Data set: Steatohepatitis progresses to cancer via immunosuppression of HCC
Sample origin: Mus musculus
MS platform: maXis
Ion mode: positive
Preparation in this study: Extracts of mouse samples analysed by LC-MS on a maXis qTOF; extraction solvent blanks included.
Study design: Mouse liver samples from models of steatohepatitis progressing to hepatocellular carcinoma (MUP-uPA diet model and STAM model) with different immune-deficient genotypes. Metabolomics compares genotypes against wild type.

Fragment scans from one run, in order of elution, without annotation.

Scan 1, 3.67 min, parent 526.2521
strong (>30%): 150.060
medium (5-30%): 86.095 104.053 110.068 120.083 130.067 133.032 151.059 152.055 173.092 215.137 217.135 231.093 245.131 279.235 360.197 387.250 523.254 523.300 523.376 524.245 524.295
weak (<5%): 118.088 147.091 196.142 199.074 218.136 233.139 242.147 342.239 382.195 411.296 412.151 435.260 509.222 523.961

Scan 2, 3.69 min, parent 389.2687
strong (>30%): 157.103 239.170 335.234 353.251 354.250 371.256
medium (5-30%): 86.098 116.069 120.077 123.076 129.074 153.092 155.084 159.117 161.135 173.137 178.092 179.084 179.112 188.109 191.105 193.125 193.160 215.142 247.138 247.167 251.170 253.163 253.204 311.208 334.226 342.250 369.243 373.182 387.251 389.270

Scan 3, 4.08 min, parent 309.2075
strong (>30%): 81.071 85.105 99.079 102.039 102.058 119.086 121.065 145.071 147.116 152.077 159.119 164.046 165.122 167.119 169.101 173.128 175.114 177.128 185.131 195.113 196.149 223.134 225.183 235.103 247.245 263.236 265.253 273.189 275.172 275.212 290.123 291.158 291.201 292.227 293.216 309.210

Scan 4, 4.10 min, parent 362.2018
strong (>30%): 268.191 362.201
medium (5-30%): 97.066 119.085 121.103 129.073 132.011 133.033 143.077 153.132 159.126 173.123 185.127 194.158 215.106 222.148 231.131 238.111 240.159 245.137 251.172 263.198 270.155 271.198 288.168 291.196 309.209 316.193 325.205 336.196 343.164 343.220 345.179 345.215 360.186 360.271

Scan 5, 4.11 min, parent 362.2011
strong (>30%): 268.189 362.199
medium (5-30%): 120.011 121.065 121.101 128.065 131.086 133.032 139.082 161.138 187.093 189.127 194.119 194.154 195.141 199.088 207.135 215.082 222.141 237.147 238.109 240.162 241.150 269.195 273.187 288.138 288.164 289.178 291.202 293.179 309.208 316.192 330.184 344.212 360.202 360.278

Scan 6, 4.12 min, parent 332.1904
strong (>30%): 95.082 99.082 107.090 123.121 125.105 138.053 147.089 153.097 162.056 173.133 174.076 180.066 180.092 187.115 191.108 193.124 195.136 199.149 200.130 201.136 213.170 217.143 218.124 219.916 238.145 250.154 255.155 257.122 259.176 277.159 285.191 299.152 313.212 315.162 317.215 330.213

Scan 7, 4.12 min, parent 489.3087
strong (>30%): 86.096 487.296 489.301
medium (5-30%): 93.071 116.071 120.081 128.070 143.108 147.115 155.084 175.115 201.127 235.122 242.196 245.131 245.188 251.133 253.201 255.181 263.145 265.163 284.122 315.188 315.209 349.143 373.139 375.190 387.257 408.181 446.259 465.143 471.289 473.231 475.254 486.294 487.236

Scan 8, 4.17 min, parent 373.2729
strong (>30%): 86.097 121.101 149.099 159.119 161.128 213.162 227.194 247.167 261.185 299.195 335.243 337.243 353.251 355.254 371.174 371.253 373.272
medium (5-30%): 81.070 116.063 117.071 125.098 129.073 133.102 137.097 163.114 173.130 181.105 209.131 214.178 229.199 260.139 313.222 336.229 354.184 354.250 355.188

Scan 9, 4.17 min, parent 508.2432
strong (>30%): 86.095 213.125 218.118 246.114 393.183 506.289 506.316 508.250
medium (5-30%): 84.040 116.075 120.079 131.084 146.101 155.085 171.096 173.127 177.123 180.107 181.091 201.122 230.114 245.161 247.120 251.169 259.189 299.140 303.144 383.161 407.194 413.211 427.225 489.335 491.262 497.242 505.325 506.385

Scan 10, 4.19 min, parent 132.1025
strong (>30%): 86.095 132.105
weak (<5%): 113.962

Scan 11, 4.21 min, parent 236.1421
strong (>30%): 236.142
medium (5-30%): 91.056 111.052 136.052 142.100 142.121 171.079 181.109 188.121 212.096 216.057 219.151 223.108
weak (<5%): 121.064 131.006 131.084 133.087 138.051 143.131 147.073 147.108 153.056 154.980 157.105 158.100 162.069 165.127 182.077 197.038 200.067 207.168 211.148 231.145

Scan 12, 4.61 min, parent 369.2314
strong (>30%): 116.071 123.116 131.087 135.117 141.073 145.102 151.113 159.127 169.101 173.137 175.117 209.125 211.149 215.141 229.161 313.187 314.148 315.232 317.185 317.219 331.191 333.210 353.243 367.208 369.234
medium (5-30%): 131.832 148.121 175.149 181.117 183.118 245.157 256.185 269.197 321.217 349.188 351.193

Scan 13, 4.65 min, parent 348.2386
strong (>30%): 123.081 139.081 147.089 147.118 162.103 173.141 180.110 187.149 189.163 212.129 221.157 239.171 257.196 275.210 285.228 287.213 311.232 313.176 329.141 329.215 331.194 333.171
medium (5-30%): 100.021 132.013 139.110 146.027 149.066 175.146 181.132 230.125 279.163 282.141 285.191 293.174 333.228 346.171

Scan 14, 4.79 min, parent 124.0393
strong (>30%): 124.039
weak (<5%): 95.052

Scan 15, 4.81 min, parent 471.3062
strong (>30%): 202.109 469.283 471.306
medium (5-30%): 85.065 133.099 136.086 165.132 168.065 173.133 187.150 189.092 215.145 245.195 277.146 277.218 279.229 306.154 315.233 323.241 324.219 331.193 341.187 353.260 355.262 371.223 383.263 393.239 394.269 415.263 431.282 437.235 438.235 451.309 468.306 469.228 469.333

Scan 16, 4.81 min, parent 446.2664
strong (>30%): 446.262
medium (5-30%): 161.133 186.150 215.174 245.159 253.203 259.172 321.154 335.229 346.244 349.215 363.247 371.249 399.233 409.224 409.252 412.292 429.229 429.295 431.307 444.213 444.252
weak (<5%): 119.088 159.118 211.151 243.101 265.185 301.216 302.151 353.249 356.278 357.201 367.226 400.214 428.273 443.230

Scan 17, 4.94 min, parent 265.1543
strong (>30%): 175.142 178.101 185.046 217.081 220.094 224.127 224.222 245.071 247.205 249.188 254.147 261.075 263.151
medium (5-30%): 97.061 105.069 132.102 175.115 176.075 185.096 187.085 189.087 196.092 200.089 201.105 203.067 209.117 210.065 211.119 215.122 216.055 217.032 223.084 227.159 233.125 242.137 243.887

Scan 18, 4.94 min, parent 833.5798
strong (>30%): 353.250 355.264 371.259 389.272 426.322
medium (5-30%): 189.115 197.130 217.147 245.162 253.196 277.217 279.239 295.223 296.229 335.247 337.249 351.232 356.242 356.267 372.263 373.277 374.279 387.255 390.279 391.281 403.247 405.225 407.216 407.280 422.255 423.243 424.309 425.289 429.265 431.273 833.577

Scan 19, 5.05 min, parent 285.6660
strong (>30%): 224.128 233.133 251.146 260.147 272.157
medium (5-30%): 81.068 85.065 107.089 133.101 139.079 143.057 143.087 146.107 147.116 159.116 164.079 173.105 175.079 177.089 180.086 190.097 196.095 197.109 206.112 215.119 237.163 242.138 254.147 257.107 261.155 263.145 267.200 269.104 271.131 274.159

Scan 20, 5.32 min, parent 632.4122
strong (>30%): 355.258 429.230 447.245 465.260 605.399 632.414
medium (5-30%): 136.074 147.111 159.114 175.075 182.087 201.146 207.123 222.113 275.204 312.697 322.193 357.269 391.291 393.207 400.250 411.218 412.217 413.180 424.767 430.240 448.249 453.276 474.261 483.271 507.330 604.505 614.909 623.421 629.330 630.392

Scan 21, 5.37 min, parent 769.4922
strong (>30%): 279.233
medium (5-30%): 209.152 280.238 353.254 355.264 356.266 371.258 373.275 374.276 389.267 407.280
weak (<5%): 81.067 95.083 123.124 135.114 136.081 137.134 147.116 151.149 161.138 165.127 179.146 225.118 227.168 261.222 301.223 323.177 343.282 346.169 355.218 372.264 378.236 391.284 455.219 749.389 767.380

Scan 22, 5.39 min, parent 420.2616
strong (>30%): 121.099 131.086 145.100 147.079 147.121 163.116 173.120 191.102 192.110 209.121 245.140 255.160 263.201 273.172 275.200 281.212 295.141 303.232 353.248 357.176 365.254 367.207 371.255 384.209 385.226 385.264 387.260 389.269 401.244 403.250 418.176 418.233 418.272
medium (5-30%): 125.098 166.089 197.131

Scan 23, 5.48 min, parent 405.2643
strong (>30%): 145.101 355.264 371.257 373.277 387.252 405.259
medium (5-30%): 105.071 117.072 119.084 121.103 133.100 135.117 143.087 147.118 157.104 159.118 161.096 161.132 171.115 173.129 185.132 191.108 195.140 199.147 207.144 213.166 287.200 335.234 341.246 351.232 353.247 354.251 359.262 369.242 372.262 389.270

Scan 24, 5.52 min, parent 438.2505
strong (>30%): 201.151 211.120 217.135 265.173 323.259 335.190 353.200 358.232 371.212 419.242 436.299
medium (5-30%): 86.095 165.095 173.095 177.127 191.109 202.151 218.177 260.161 271.202 284.168 293.169 293.214 321.241 324.262 326.214 336.201 344.227 381.231 383.271 385.241 418.169 420.280 421.246 423.284 436.221

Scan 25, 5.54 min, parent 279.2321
strong (>30%): 81.067 82.076 95.088 109.100 111.111 113.096 123.082 123.116 128.072 131.087 133.101 137.098 149.137 155.110 163.149 171.137 173.132 182.105 196.133 202.171 207.174 209.144 219.171 221.114 223.059 227.120 238.194 250.149 255.174 257.142 260.182 261.133 261.214 263.070 267.136 269.126

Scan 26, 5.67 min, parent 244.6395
strong (>30%): 224.127 233.132 242.138
medium (5-30%): 81.067 93.069 95.085 101.964 107.088 109.013 115.027 135.117 144.833 147.124 151.148 153.126 162.090 163.072 171.037 178.155 184.002 187.079 190.093 197.100 197.152 200.087 203.101 208.038 215.124 215.859 224.253 229.185 233.194 234.123 235.108 236.129 243.126

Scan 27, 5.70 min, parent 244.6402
strong (>30%): 224.127 233.131 242.137
medium (5-30%): 81.067 91.044 95.085 128.064 135.001 142.048 157.105 170.044 170.087 171.050 181.092 189.160 191.103 205.099 206.114 207.033 214.100 215.121 225.038 225.131 233.100 242.286
weak (<5%): 84.081 93.069 176.077 197.113 235.245 237.045 242.247

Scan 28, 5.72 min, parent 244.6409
strong (>30%): 224.130 233.129 242.136
medium (5-30%): 81.069 86.004 97.101 102.966 107.077 115.078 124.033 130.078 135.115 139.016 145.099 147.114 154.080 169.056 170.080 171.112 177.042 189.051 189.089 189.173 196.078 201.147 209.107 215.068 215.122 219.118 225.098 226.147 227.065 227.149 232.117 243.128

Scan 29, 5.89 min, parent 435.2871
strong (>30%): 415.310 432.790 435.284
medium (5-30%): 81.069 95.088 121.104 133.104 135.119 139.050 147.116 149.101 161.133 199.109 217.148 221.167 261.121 303.235 305.216 307.168 307.231 340.275 356.270 357.273 369.242 396.253 400.316 403.307 416.255 416.330 417.293 417.329 432.276 432.312 433.201 433.292 433.316

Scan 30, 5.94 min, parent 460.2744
strong (>30%): 458.271 458.328 460.271
medium (5-30%): 119.086 129.058 131.085 133.104 139.108 146.028 151.077 163.113 199.150 228.109 239.158 241.192 244.135 246.112 283.158 285.184 291.193 293.223 321.246 328.155 357.277 381.289 405.261 424.271 425.294 427.283 428.292 441.337 442.257 443.259 443.309 457.288 457.325

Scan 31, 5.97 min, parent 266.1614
strong (>30%): 97.068 121.105 131.117 141.134 151.095 188.125 189.172 226.103 226.125 242.139 245.142 246.147 247.184 254.106 254.151 256.148
medium (5-30%): 99.081 111.115 116.065 123.116 147.117 161.135 173.130 178.145 179.026 194.106 222.133 233.127 237.143 237.189 239.173 251.160 251.197 257.112 258.160 259.170

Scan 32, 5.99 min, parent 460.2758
strong (>30%): 146.028 458.260 460.274
medium (5-30%): 84.081 100.021 121.102 135.120 139.112 143.080 145.105 151.079 163.077 166.128 169.122 173.096 175.108 201.139 215.184 217.154 223.167 228.108 239.141 277.216 293.222 303.127 321.242 327.233 349.205 357.283 403.245 407.234 426.246 427.272 440.256 442.262 458.309

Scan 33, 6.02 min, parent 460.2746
strong (>30%): 146.027 458.259 460.273
medium (5-30%): 100.022 107.085 118.087 119.086 121.065 125.097 133.098 147.029 147.118 156.076 182.105 193.121 201.094 204.102 225.133 228.104 244.140 274.190 309.231 323.271 339.253 357.275 380.261 381.254 407.280 423.275 424.247 425.241 425.303 442.273 443.269 457.316 458.300

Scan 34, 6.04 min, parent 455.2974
strong (>30%): 455.300
medium (5-30%): 251.205 357.275 403.248 419.240 421.264 439.269 453.186 453.247 453.287
weak (<5%): 95.085 98.985 109.101 135.119 147.125 149.095 151.111 161.099 189.097 199.149 213.124 219.138 235.131 263.051 317.215 394.238 395.247 415.288 419.337 422.258 435.254 435.313 437.254 437.313 441.293 452.250

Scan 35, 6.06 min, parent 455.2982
strong (>30%): 455.298
medium (5-30%): 203.114 251.206 403.251 414.303 417.301 421.257 435.315 437.258 437.283 447.240 453.189 453.243 453.291
weak (<5%): 119.085 147.116 159.119 167.106 169.107 173.096 173.118 173.133 177.131 207.137 213.165 231.142 323.267 359.217 399.292 399.338 419.249 438.279 439.262 440.254 452.300 453.328

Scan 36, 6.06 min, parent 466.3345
strong (>30%): 155.083 184.081 203.149 235.178 255.215 273.224 325.203 339.271 395.296 430.312 431.316 445.261 446.294 447.260 447.297 463.258 464.203 464.264 466.331
medium (5-30%): 95.084 99.080 135.118 177.129 182.101 183.123 185.132 227.146 251.138 289.218 319.198 403.256 411.283 415.329 428.314 429.331 463.350

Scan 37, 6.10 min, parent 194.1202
strong (>30%): 194.119
medium (5-30%): 86.090 135.047 147.052 177.134 191.123

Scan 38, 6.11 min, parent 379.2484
strong (>30%): 377.232 379.243
medium (5-30%): 81.066 83.084 85.063 99.049 105.074 107.085 123.117 130.083 149.096 180.118 181.130 185.094 199.074 214.172 243.142 245.157 261.189 295.167 297.167 315.681 323.204 325.223 335.164 341.246 344.169 344.222 345.253 359.223 360.259 360.287 361.240 366.176 369.712 371.730

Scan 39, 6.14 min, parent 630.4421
strong (>30%): 131.071 563.376 630.446
medium (5-30%): 103.074 117.093 132.078 145.052 147.115 169.098 175.136 189.100 190.119 191.120 205.125 247.156 248.153 253.178 279.223 305.200 361.275 370.236 462.323 505.340 514.336 546.323 593.413 594.263 613.417 614.371 614.423 627.344 627.414 628.354 628.402
weak (<5%): 329.243 628.082

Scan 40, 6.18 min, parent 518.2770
strong (>30%): 413.237 431.246 449.255 467.269 495.264
medium (5-30%): 93.069 132.107 149.096 187.077 209.125 249.183 265.138 273.171 275.203 353.245 357.272 395.227 396.231 397.216 414.238 432.251 450.259 463.344 468.282 496.267 497.280 500.293 501.353 503.338 504.333 513.272 515.301 515.349 516.256 516.307 516.362
